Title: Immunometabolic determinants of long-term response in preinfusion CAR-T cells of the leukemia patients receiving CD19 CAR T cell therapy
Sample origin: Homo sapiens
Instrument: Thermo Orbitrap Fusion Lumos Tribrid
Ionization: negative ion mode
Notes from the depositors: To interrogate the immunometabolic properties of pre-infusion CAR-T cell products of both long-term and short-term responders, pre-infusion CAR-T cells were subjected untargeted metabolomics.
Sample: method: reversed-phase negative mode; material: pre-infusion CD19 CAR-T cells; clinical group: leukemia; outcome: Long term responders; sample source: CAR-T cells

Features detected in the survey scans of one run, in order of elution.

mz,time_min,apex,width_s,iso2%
591.0101,11.30,4.8e4,10,-
552.9926,11.30,4.8e4,19,-
557.0252,11.35,5.3e4,3,-
610.9963,11.35,5.1e4,12,-
202.0348,11.37,2.0e5,9,-
201.9990,11.37,1.4e5,5,-
118.9271,11.37,1.1e5,11,-
201.9077,11.37,1.1e5,6,-
202.1217,11.37,1.1e5,3,-
698.9119,11.44,1.2e5,10,-
701.0245,11.44,1.1e5,7,-
719.0137,11.44,1.1e5,2,-
635.0168,11.44,1.0e5,13,-
733.0301,11.44,9.3e4,22,-
667.0242,11.44,9.2e4,15,-
765.0359,11.44,9.1e4,23,-
687.0087,11.44,8.9e4,18,-
631.0036,11.44,7.0e4,7,-
596.9996,11.44,6.8e4,5,-
379.2161,11.44,6.6e4,5,-
235.0001,11.44,6.1e4,17,-
771.0305,11.44,6.0e4,7,-
797.0410,11.44,5.8e4,3,-
843.0243,11.44,5.8e4,3,-
510.9839,11.44,5.6e4,7,-
339.2008,11.44,5.4e4,8,-
807.0488,11.44,5.3e4,4,-
536.9995,11.44,5.3e4,14,-
533.0445,11.44,5.2e4,7,-
779.0150,11.44,5.1e4,7,-
201.6816,11.47,2.5e5,6,-
775.0394,11.47,6.1e4,23,-
202.1183,11.49,7.4e4,4,-
717.0208,11.50,6.6e4,7,-
715.0046,11.50,5.6e4,4,-
369.0366,11.52,5.8e4,10,-
307.0194,11.52,5.7e4,3,-
551.0349,11.52,5.0e4,4,-
589.0140,11.52,5.8e4,9,-
202.1088,11.54,3.3e5,3,-
